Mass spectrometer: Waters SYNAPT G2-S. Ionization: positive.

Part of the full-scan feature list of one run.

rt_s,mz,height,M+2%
151,812.5441,1.3e3,-
151,772.5603,1.2e3,-
151,811.6089,1.2e3,-
151,445.2891,1.1e3,-
151,847.5600,1.1e3,-
151,842.5914,1.0e3,-
151,716.4440,1.0e3,-
151,451.1927,8.8e2,-
151,195.1212,8.2e2,-
155,415.2540,1.6e3,-
155,363.1411,1.3e3,-
155,829.4980,1.1e3,-
155,824.5807,1.0e3,-
155,522.2834,9.8e2,-
155,768.5509,9.4e2,-
155,466.2886,8.8e2,-
155,207.0322,8.2e2,-
155,353.2469,7.0e2,-
155,439.1917,5.7e2,-
160,621.3891,1.6e3,-
160,577.3645,1.5e3,-
160,209.1742,1.4e3,-
160,424.3388,1.3e3,-
160,539.2461,1.2e3,-
160,483.2922,1.2e3,-
160,357.0664,1.0e3,-
160,664.4177,9.6e2,-
160,511.3241,9.6e2,-
160,662.4008,9.5e2,-
160,221.0843,8.7e2,-
160,222.0976,8.6e2,-
160,689.1980,7.8e2,-
160,369.3828,7.3e2,-
160,836.4858,6.2e2,-
160,323.1282,6.0e2,-
160,166.1593,6.0e2,-
163,665.4167,1.5e3,-
163,806.4241,1.2e3,-
163,618.3147,1.0e3,-
163,664.4108,9.3e2,-
163,375.2128,8.7e2,-
163,339.2636,8.3e2,-
163,214.2527,7.6e2,-
163,618.3768,7.5e2,-
163,337.1256,6.1e2,-
168,576.2090,1.4e3,-
168,209.2013,9.0e2,-
168,701.3906,8.3e2,-
172,143.0298,1.6e3,-
172,560.2421,1.3e3,-
172,761.5925,1.0e3,-
172,532.3119,9.3e2,-
172,620.3863,9.0e2,-
172,149.0708,8.7e2,-
172,614.1800,7.6e2,-
177,273.1667,1.3e3,-
177,125.1073,7.0e2,-
177,346.3090,6.8e2,-
180,245.0996,1.2e3,-
180,289.0322,1.1e3,-
184,526.3265,1.6e3,-
184,580.2757,9.7e2,-
184,608.3080,9.7e2,-
184,818.5923,9.2e2,-
184,621.3998,7.0e2,-
184,285.3341,6.6e2,-
189,837.2310,8.7e2,-
189,124.0871,7.8e2,-
189,595.2042,6.5e2,-
189,182.1904,5.0e2,-
192,124.9999,1.4e3,-
192,550.3263,1.1e3,-
192,608.2930,9.2e2,-
192,822.5468,9.1e2,-
192,552.3975,9.0e2,-
192,195.1854,8.5e2,-
192,241.1585,7.1e2,-
192,420.2205,7.1e2,-
192,224.1279,6.8e2,-
192,396.1893,6.5e2,-
192,226.1441,6.0e2,-
197,504.3430,1.6e3,-
197,528.3039,1.6e3,-
197,584.3084,1.4e3,-
197,175.0453,1.2e3,-
197,550.3824,1.2e3,-
197,239.1788,9.8e2,-
197,316.2473,9.6e2,-
197,115.0544,8.9e2,-
197,572.3677,8.1e2,-
197,387.2842,7.7e2,-
197,210.1848,7.6e2,-
197,152.1070,7.4e2,-
197,351.0980,5.8e2,-
201,308.1846,1.7e3,-
201,227.1803,1.4e3,-
201,486.5011,1.4e3,-
201,220.0972,1.1e3,-
201,181.1007,1.0e3,-
201,326.9648,9.2e2,-
201,783.1417,8.0e2,-
201,368.4244,7.3e2,-
201,612.3023,6.5e2,-
201,147.1172,6.4e2,-
201,689.1938,6.3e2,-
201,185.0968,5.6e2,-
201,508.2796,5.3e2,-
206,500.2736,1.7e3,-
206,185.1320,1.6e3,-
206,459.2462,1.4e3,-
206,508.3710,1.1e3,-
206,553.2393,1.1e3,-
206,475.2193,1.1e3,-
206,142.0767,9.2e2,-
206,253.1938,8.8e2,-
206,314.2306,8.7e2,-
206,237.1962,8.5e2,-
206,119.0859,7.8e2,-
206,131.0855,6.9e2,-
206,359.2569,6.6e2,-
206,693.1717,6.3e2,-
206,538.3874,6.3e2,-
206,536.2633,6.3e2,-
206,193.1009,5.9e2,-
206,668.1384,5.7e2,-
206,537.2432,5.3e2,-
209,532.2774,1.7e3,-
209,159.1168,1.5e3,-
209,133.0637,1.2e3,-
209,239.1053,1.1e3,-
209,152.0623,1.1e3,-
209,515.5365,1.0e3,-
209,479.2637,1.0e3,-
209,125.0711,9.7e2,-
209,357.0121,9.5e2,-
209,786.5866,7.8e2,-
209,505.3456,7.2e2,-
209,173.1325,6.7e2,-
209,274.2016,5.9e2,-
209,824.7649,4.4e2,-
213,515.3125,1.6e3,-
213,464.3104,1.5e3,-
213,760.5848,1.4e3,-
213,194.1089,1.0e3,-
213,357.0662,1.0e3,-
213,348.3251,8.7e2,-
213,281.1882,7.8e2,-
213,632.4013,7.6e2,-
213,249.1631,7.5e2,-
213,234.1852,6.2e2,-
213,161.1331,5.8e2,-
213,823.7438,5.2e2,-
218,126.0222,1.6e3,-
218,504.3017,1.4e3,-
218,462.2968,1.1e3,-
218,484.2776,1.1e3,-
218,251.1792,8.2e2,-
218,229.1581,7.0e2,-
218,363.3088,5.0e2,-
218,536.3303,5.0e2,-
221,468.3061,1.6e3,-
221,326.3775,1.4e3,-
221,257.1128,1.3e3,-
221,145.1013,1.0e3,-
221,508.3766,7.2e2,-
226,601.5145,1.2e3,-
226,752.2324,1.0e3,-
226,623.4992,9.8e2,-
226,808.5044,7.7e2,-
226,399.2491,6.6e2,-
230,258.2787,1.6e3,-
230,143.0859,1.1e3,-
230,137.0584,9.5e2,-
230,416.0351,9.4e2,-
230,129.0691,8.2e2,-
235,220.1323,1.7e3,-
235,288.2161,1.3e3,-
235,492.2449,1.3e3,-
235,476.2718,9.3e2,-
235,192.1380,7.9e2,-
235,575.4991,7.4e2,-
235,487.5053,4.5e2,-
238,356.9631,1.6e3,-
238,158.1540,1.3e3,-
238,289.0391,1.2e3,-
238,527.0937,1.0e3,-
238,724.0966,9.9e2,-
238,726.0943,9.3e2,-
238,628.5279,7.8e2,-
238,459.4729,7.6e2,-
238,571.2830,6.3e2,-
238,804.3327,6.0e2,-
238,163.0756,4.6e2,-
242,112.8958,1.1e3,-
242,601.0291,1.1e3,-
242,140.1070,8.5e2,-
242,102.0916,7.1e2,-
242,114.8933,5.8e2,-
242,255.1740,5.3e2,-
242,140.0020,4.5e2,-
247,708.1254,1.6e3,43
247,519.3148,1.2e3,-
247,601.5054,7.0e2,-
247,112.0505,6.9e2,-
247,479.2914,5.1e2,-
250,726.2264,1.7e3,-
250,166.0736,1.3e3,-
250,650.1660,1.3e3,-
250,614.1804,1.0e3,-
250,455.2903,9.0e2,-
250,484.2472,8.5e2,-
250,760.5852,8.4e2,-
250,199.1800,7.3e2,-
250,354.1723,7.2e2,-
250,429.2459,6.0e2,-
250,251.0467,5.8e2,-
250,105.0699,5.4e2,-
250,432.2808,4.4e2,-
255,227.1804,1.6e3,-
255,293.2256,1.5e3,-
255,179.0851,1.5e3,-
255,211.1493,1.1e3,-
255,171.1163,1.1e3,-
255,429.0868,9.9e2,-
255,241.1944,9.4e2,-
255,652.1630,8.9e2,-
255,689.1927,8.5e2,-
255,664.4514,8.2e2,-
255,395.2540,8.0e2,-
255,193.1008,7.8e2,-
255,352.1567,7.8e2,-
255,368.1865,6.8e2,-
255,210.1840,6.2e2,-
255,668.1360,5.9e2,-
255,574.3499,5.9e2,-
255,349.1818,5.4e2,-
255,187.1483,5.3e2,-
255,439.1932,5.1e2,-
259,237.1624,1.5e3,-
259,557.2523,1.5e3,-
259,223.1477,1.5e3,-
259,295.2047,1.3e3,-
259,274.2008,1.2e3,-
259,309.2567,1.2e3,-
259,197.1317,1.2e3,-
259,277.1933,1.2e3,-
259,169.1010,1.2e3,-
259,518.2303,1.1e3,-
259,229.1575,1.0e3,-
259,208.0634,1.0e3,-
259,295.2414,1.0e3,-
259,666.1401,8.6e2,-
259,759.5759,8.3e2,-
259,243.1744,7.3e2,-
259,388.3908,7.3e2,-
259,366.1711,7.2e2,-
259,168.0808,7.2e2,-
259,138.0915,6.9e2,-
259,166.1588,6.5e2,-
259,530.3003,5.4e2,-
259,784.4938,4.8e2,-
259,489.3173,4.6e2,-
264,157.1010,1.6e3,-
264,155.0856,1.5e3,-
264,195.1166,1.3e3,-
264,142.0777,1.1e3,-
264,178.0774,1.0e3,-
264,263.1785,9.9e2,-
264,455.2969,8.2e2,-
264,156.0924,7.9e2,-
264,710.2019,7.7e2,-
264,597.3005,7.7e2,-
264,249.1622,6.9e2,-
264,664.4578,6.6e2,-
264,180.0905,5.7e2,-
264,371.3240,5.0e2,-
267,483.2709,1.1e3,-
267,599.5067,1.0e3,-
267,241.1567,9.8e2,-
267,137.2805,8.3e2,-
267,726.2316,7.6e2,-
267,804.2379,6.4e2,-
267,250.9136,5.6e2,-
267,185.0960,5.5e2,-
267,324.9865,4.5e2,-
271,137.3102,1.1e3,-
271,214.2526,9.6e2,-
271,690.2851,9.4e2,-
271,137.2862,9.3e2,-
271,137.3450,7.3e2,-
271,198.9676,7.3e2,-
271,271.0924,7.0e2,-
271,363.2841,6.4e2,-
271,783.1433,5.0e2,-
275,130.1228,1.5e3,-
275,196.9838,1.2e3,-
275,137.2928,9.6e2,-
275,268.2629,9.4e2,-
275,137.3287,8.8e2,-
275,786.5949,7.2e2,-
275,806.5731,7.0e2,-
275,295.0653,6.5e2,-
275,565.3109,6.1e2,-
275,286.3101,6.0e2,-
275,234.9394,5.7e2,-
275,137.2598,5.5e2,-
275,137.0782,4.4e2,-
279,137.3146,9.6e2,-
279,219.0361,9.4e2,-
279,181.0101,8.9e2,-
279,137.3394,7.5e2,-
279,137.1326,7.4e2,-
279,137.2987,7.1e2,-
279,176.9997,6.7e2,-
279,137.1965,5.9e2,-
279,137.2197,5.8e2,-
279,343.0176,4.4e2,-
284,707.1297,1.6e3,-
284,152.0372,6.3e2,-
284,289.1405,6.1e2,-
284,170.1300,5.2e2,-
284,137.2404,4.7e2,-
284,173.0412,4.2e2,-
287,518.3000,1.6e3,-
287,137.3343,7.5e2,-
287,239.1479,5.3e2,-
287,399.2492,5.1e2,-
287,487.5016,4.9e2,-
287,268.9778,4.5e2,-
287,504.1056,3.6e2,-
292,371.0643,9.1e2,-
292,206.1165,7.9e2,-
292,838.2281,3.8e2,-
292,174.0898,3.6e2,-
296,166.0727,1.2e3,-
296,613.1744,1.1e3,-
296,266.9986,9.5e2,-
296,666.3808,8.4e2,-
296,415.2518,6.0e2,-
296,652.4053,5.3e2,-
296,764.2146,4.6e2,-
296,150.0756,3.6e2,-
299,177.0431,1.1e3,-
299,466.9787,1.0e3,-
299,360.9758,8.6e2,-
299,342.0170,8.1e2,-
299,201.1120,7.7e2,-
299,517.9866,7.5e2,-
299,283.1750,7.4e2,-
299,358.9786,7.0e2,-
299,356.9812,4.6e2,-
299,535.3307,4.2e2,-
304,607.0557,1.7e3,-
304,179.0403,1.4e3,-
304,503.0473,1.4e3,-
304,450.0458,1.4e3,-
304,713.0620,1.4e3,-
304,342.0433,1.3e3,-
304,395.0465,1.3e3,-
304,283.0486,1.2e3,-
304,285.0464,1.2e3,-
304,391.2832,1.1e3,-
304,552.0577,1.1e3,-
304,389.0562,1.1e3,-
304,554.0546,9.5e2,-
304,413.9789,6.9e2,-
304,227.1849,6.3e2,-
304,464.9869,5.8e2,-
304,181.0357,5.6e2,-
304,324.9859,5.5e2,-
304,362.9739,3.6e2,-
308,353.2461,1.4e3,-
308,172.0966,1.2e3,-
308,570.2850,1.0e3,-
308,519.9846,9.6e2,-
308,371.2565,7.1e2,-
308,430.0871,5.7e2,-
308,126.0912,5.4e2,-
308,389.2648,4.9e2,-
308,356.2610,4.1e2,-
312,207.0322,9.3e2,-
312,689.1976,8.2e2,-
312,371.0990,4.7e2,-
316,327.1996,9.9e2,-
316,330.2261,9.1e2,-
316,503.1050,7.9e2,-
316,343.0129,6.6e2,-
316,643.2849,6.4e2,-
316,242.2837,6.1e2,-
316,280.0960,4.5e2,-
316,400.9849,4.2e2,-
316,170.1360,2.6e2,-
321,258.1690,1.4e3,-
321,160.1329,1.2e3,-
321,530.2733,4.7e2,-
321,223.0645,4.0e2,-
324,197.0061,1.6e3,-
324,218.9892,1.5e3,-
324,331.2081,9.2e2,-
324,125.1075,9.0e2,-
